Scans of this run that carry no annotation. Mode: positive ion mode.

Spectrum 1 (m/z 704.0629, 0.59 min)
MZ=644.0077|INT=1.000
MZ=645.0095|INT=0.164
MZ=685.9735|INT=0.128
MZ=421.1883|INT=0.094
MZ=589.6604|INT=0.083
MZ=360.0240|INT=0.081
MZ=582.0087|INT=0.081
MZ=602.0233|INT=0.081
MZ=251.9257|INT=0.072
MZ=490.3770|INT=0.072

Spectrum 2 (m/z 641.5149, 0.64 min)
MZ=602.0214|INT=1.000
MZ=581.8194|INT=0.673
MZ=121.0291|INT=0.636
MZ=168.0069|INT=0.636
MZ=286.8350|INT=0.618
MZ=415.9889|INT=0.600
MZ=507.1062|INT=0.563
MZ=437.9147|INT=0.545
MZ=593.1052|INT=0.509
MZ=272.8978|INT=0.491

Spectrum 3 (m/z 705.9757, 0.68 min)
MZ=644.0084|INT=1.000
MZ=645.0165|INT=0.247
MZ=602.0164|INT=0.221
MZ=517.9886|INT=0.121
MZ=329.2562|INT=0.093
MZ=582.0194|INT=0.086
MZ=618.8810|INT=0.073
MZ=330.0217|INT=0.071
MZ=540.0117|INT=0.060
MZ=645.0928|INT=0.060

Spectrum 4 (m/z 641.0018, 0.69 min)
MZ=641.0001|INT=1.000
MZ=582.0135|INT=0.435
MZ=341.2415|INT=0.370
MZ=538.0182|INT=0.370
MZ=603.0424|INT=0.315
MZ=357.2392|INT=0.269
MZ=511.3931|INT=0.269
MZ=589.9565|INT=0.259
MZ=242.9220|INT=0.231
MZ=291.9387|INT=0.231

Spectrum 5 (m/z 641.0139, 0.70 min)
MZ=641.0096|INT=1.000
MZ=484.3201|INT=0.336
MZ=381.7629|INT=0.318
MZ=440.7781|INT=0.290
MZ=517.9949|INT=0.280
MZ=468.1929|INT=0.271
MZ=602.0377|INT=0.271
MZ=447.7401|INT=0.252
MZ=603.0301|INT=0.252
MZ=617.7665|INT=0.252

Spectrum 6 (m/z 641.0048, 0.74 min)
MZ=602.0265|INT=1.000
MZ=582.0187|INT=0.434
MZ=637.9880|INT=0.321
MZ=407.9811|INT=0.311
MZ=515.7831|INT=0.283
MZ=250.9708|INT=0.274
MZ=635.5578|INT=0.274
MZ=455.9994|INT=0.264
MZ=443.1822|INT=0.255
MZ=430.7942|INT=0.245

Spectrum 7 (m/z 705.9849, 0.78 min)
MZ=644.0094|INT=1.000
MZ=705.9825|INT=0.291
MZ=645.0147|INT=0.188
MZ=602.0106|INT=0.141
MZ=663.8841|INT=0.093
MZ=87.0927|INT=0.086
MZ=643.9467|INT=0.081
MZ=557.1680|INT=0.079
MZ=540.7092|INT=0.076
MZ=164.9294|INT=0.074

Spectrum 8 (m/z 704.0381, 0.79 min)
MZ=644.0109|INT=1.000
MZ=644.9841|INT=0.111
MZ=362.3075|INT=0.105
MZ=453.9976|INT=0.087
MZ=482.9691|INT=0.087
MZ=435.9806|INT=0.084
MZ=400.7805|INT=0.077
MZ=455.7769|INT=0.077
MZ=606.6830|INT=0.077
MZ=606.9962|INT=0.077

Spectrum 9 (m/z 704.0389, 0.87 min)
MZ=644.0111|INT=1.000
MZ=645.0130|INT=0.179
MZ=356.2162|INT=0.114
MZ=116.0420|INT=0.087
MZ=84.9609|INT=0.082
MZ=603.8806|INT=0.082
MZ=640.9850|INT=0.079
MZ=649.9219|INT=0.079
MZ=314.0857|INT=0.077
MZ=477.9829|INT=0.077

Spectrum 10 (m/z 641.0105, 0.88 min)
MZ=641.0059|INT=1.000
MZ=602.0104|INT=0.376
MZ=381.8699|INT=0.280
MZ=546.3771|INT=0.280
MZ=507.4238|INT=0.272
MZ=347.9910|INT=0.256
MZ=417.8122|INT=0.240
MZ=572.3608|INT=0.240
MZ=582.0172|INT=0.232
MZ=474.2322|INT=0.224

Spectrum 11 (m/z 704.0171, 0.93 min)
MZ=644.0150|INT=1.000
MZ=645.0187|INT=0.351
MZ=80.9509|INT=0.101
MZ=207.9831|INT=0.085
MZ=642.7252|INT=0.067
MZ=643.9406|INT=0.067
MZ=331.9491|INT=0.059
MZ=606.8934|INT=0.057
MZ=583.3932|INT=0.049
MZ=591.7139|INT=0.049

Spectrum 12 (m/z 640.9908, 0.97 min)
MZ=508.1219|INT=1.000
MZ=602.0388|INT=0.976
MZ=594.2341|INT=0.805
MZ=321.8276|INT=0.780
MZ=136.9317|INT=0.732
MZ=582.0203|INT=0.659
MZ=373.3631|INT=0.634
MZ=340.2313|INT=0.585
MZ=571.4730|INT=0.561
MZ=471.7608|INT=0.512

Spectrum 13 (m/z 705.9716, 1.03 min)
MZ=644.0065|INT=1.000
MZ=705.9750|INT=0.342
MZ=645.0148|INT=0.174
MZ=516.4442|INT=0.090
MZ=562.0391|INT=0.084
MZ=274.9329|INT=0.081
MZ=666.8809|INT=0.081
MZ=644.4167|INT=0.078
MZ=306.8969|INT=0.073
MZ=602.0062|INT=0.073

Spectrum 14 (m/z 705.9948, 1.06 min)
MZ=644.0074|INT=1.000
MZ=705.9845|INT=0.335
MZ=645.0042|INT=0.102
MZ=602.0481|INT=0.074
MZ=590.8021|INT=0.070
MZ=453.9541|INT=0.063
MZ=601.9951|INT=0.057
MZ=582.0119|INT=0.052
MZ=562.0237|INT=0.050
MZ=622.0433|INT=0.050

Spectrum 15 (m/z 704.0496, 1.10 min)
MZ=644.0120|INT=1.000
MZ=645.0331|INT=0.117
MZ=602.0270|INT=0.093
MZ=501.1913|INT=0.066
MZ=534.8005|INT=0.062
MZ=582.0443|INT=0.060
MZ=311.0115|INT=0.059
MZ=381.7210|INT=0.057
MZ=441.3449|INT=0.057
MZ=346.9339|INT=0.055

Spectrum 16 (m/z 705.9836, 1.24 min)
MZ=644.0140|INT=1.000
MZ=705.9811|INT=0.301
MZ=645.0240|INT=0.214
MZ=622.0490|INT=0.113
MZ=646.8008|INT=0.104
MZ=626.8546|INT=0.097
MZ=455.9792|INT=0.094
MZ=449.1619|INT=0.091
MZ=350.8473|INT=0.084
MZ=520.0105|INT=0.078

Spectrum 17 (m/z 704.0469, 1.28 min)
MZ=644.0084|INT=1.000
MZ=645.0118|INT=0.377
MZ=493.1926|INT=0.110
MZ=424.7363|INT=0.090
MZ=642.9246|INT=0.090
MZ=646.0221|INT=0.090
MZ=338.2531|INT=0.085
MZ=214.9120|INT=0.082
MZ=583.8632|INT=0.076
MZ=685.9615|INT=0.068

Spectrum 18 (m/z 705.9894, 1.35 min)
MZ=644.0048|INT=1.000
MZ=705.9818|INT=0.167
MZ=83.0194|INT=0.141
MZ=645.0050|INT=0.098
MZ=602.0200|INT=0.096
MZ=162.0501|INT=0.087
MZ=648.0740|INT=0.076
MZ=84.9636|INT=0.062
MZ=167.9990|INT=0.060
MZ=451.8551|INT=0.054

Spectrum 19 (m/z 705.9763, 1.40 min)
MZ=644.0145|INT=1.000
MZ=645.0066|INT=0.162
MZ=705.9722|INT=0.133
MZ=602.0267|INT=0.061
MZ=80.9477|INT=0.045
MZ=84.9057|INT=0.040
MZ=676.7653|INT=0.040
MZ=455.9905|INT=0.038
MZ=582.9813|INT=0.033
MZ=621.0070|INT=0.031

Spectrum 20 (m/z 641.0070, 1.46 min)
MZ=641.0141|INT=1.000
MZ=601.9922|INT=0.459
MZ=443.3061|INT=0.388
MZ=306.6986|INT=0.365
MZ=296.9339|INT=0.341
MZ=227.9670|INT=0.318
MZ=405.0815|INT=0.306
MZ=268.9842|INT=0.282
MZ=86.9763|INT=0.271
MZ=313.9488|INT=0.247

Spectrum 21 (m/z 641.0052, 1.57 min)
MZ=641.0015|INT=1.000
MZ=440.8439|INT=0.433
MZ=601.9405|INT=0.392
MZ=525.4667|INT=0.381
MZ=209.9530|INT=0.309
MZ=620.9307|INT=0.299
MZ=330.9443|INT=0.289
MZ=559.7262|INT=0.278
MZ=572.9247|INT=0.278
MZ=517.9977|INT=0.268

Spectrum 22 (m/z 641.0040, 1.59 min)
MZ=602.0288|INT=1.000
MZ=641.0019|INT=0.712
MZ=212.9194|INT=0.295
MZ=564.9102|INT=0.288
MZ=167.9362|INT=0.266
MZ=428.9729|INT=0.266
MZ=204.9505|INT=0.237
MZ=182.9719|INT=0.230
MZ=279.8228|INT=0.230
MZ=282.9833|INT=0.230

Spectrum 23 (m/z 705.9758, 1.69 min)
MZ=644.0083|INT=1.000
MZ=602.0238|INT=0.171
MZ=705.9772|INT=0.168
MZ=330.8985|INT=0.090
MZ=548.7131|INT=0.090
MZ=425.1687|INT=0.087
MZ=415.9429|INT=0.084
MZ=542.0071|INT=0.084
MZ=421.9062|INT=0.082
MZ=645.0038|INT=0.082

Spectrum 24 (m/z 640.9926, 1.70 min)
MZ=602.0506|INT=1.000
MZ=277.9854|INT=0.775
MZ=551.8195|INT=0.653
MZ=583.9104|INT=0.633
MZ=493.8509|INT=0.592
MZ=543.8482|INT=0.592
MZ=373.9557|INT=0.571
MZ=611.7847|INT=0.571
MZ=396.1296|INT=0.490
MZ=562.7476|INT=0.490

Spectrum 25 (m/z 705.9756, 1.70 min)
MZ=644.0120|INT=1.000
MZ=646.0079|INT=0.146
MZ=351.9773|INT=0.140
MZ=705.9705|INT=0.137
MZ=645.0163|INT=0.107
MZ=658.8622|INT=0.099
MZ=602.0276|INT=0.096
MZ=593.0505|INT=0.093
MZ=451.8212|INT=0.084
MZ=603.8688|INT=0.084

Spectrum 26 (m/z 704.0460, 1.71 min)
MZ=644.0140|INT=1.000
MZ=643.9186|INT=0.151
MZ=456.0189|INT=0.123
MZ=266.9376|INT=0.102
MZ=582.0118|INT=0.077
MZ=167.0813|INT=0.071
MZ=643.8484|INT=0.071
MZ=645.0605|INT=0.071
MZ=460.9594|INT=0.068
MZ=602.0282|INT=0.068

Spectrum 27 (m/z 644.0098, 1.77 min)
MZ=644.0112|INT=1.000
MZ=641.0158|INT=0.128
MZ=615.5406|INT=0.065
MZ=602.0321|INT=0.060
MZ=570.8823|INT=0.059
MZ=196.9216|INT=0.053
MZ=473.8728|INT=0.047
MZ=641.5167|INT=0.047
MZ=311.9505|INT=0.043
MZ=331.9455|INT=0.042

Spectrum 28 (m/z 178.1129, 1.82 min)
MZ=119.0498|INT=1.000
MZ=117.0752|INT=0.320
MZ=150.0119|INT=0.246
MZ=172.9549|INT=0.213
MZ=101.0010|INT=0.139

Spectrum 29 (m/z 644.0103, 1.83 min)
MZ=644.0116|INT=1.000
MZ=602.0395|INT=0.096
MZ=602.0067|INT=0.061
MZ=578.2773|INT=0.056
MZ=371.3531|INT=0.048
MZ=640.9903|INT=0.047
MZ=366.9817|INT=0.036
MZ=426.8112|INT=0.036
MZ=475.2196|INT=0.034
MZ=288.9901|INT=0.030

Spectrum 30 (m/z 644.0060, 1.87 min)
MZ=644.0129|INT=1.000
MZ=582.0244|INT=0.120
MZ=641.0048|INT=0.067
MZ=602.0176|INT=0.064
MZ=641.5339|INT=0.058
MZ=419.7589|INT=0.052
MZ=396.7968|INT=0.050
MZ=538.0054|INT=0.041
MZ=607.9984|INT=0.041
MZ=541.9995|INT=0.037

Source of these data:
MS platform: maXis
Study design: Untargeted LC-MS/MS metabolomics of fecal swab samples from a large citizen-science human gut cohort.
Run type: blank
Dataset: AmericanGut3K dataset
MassIVE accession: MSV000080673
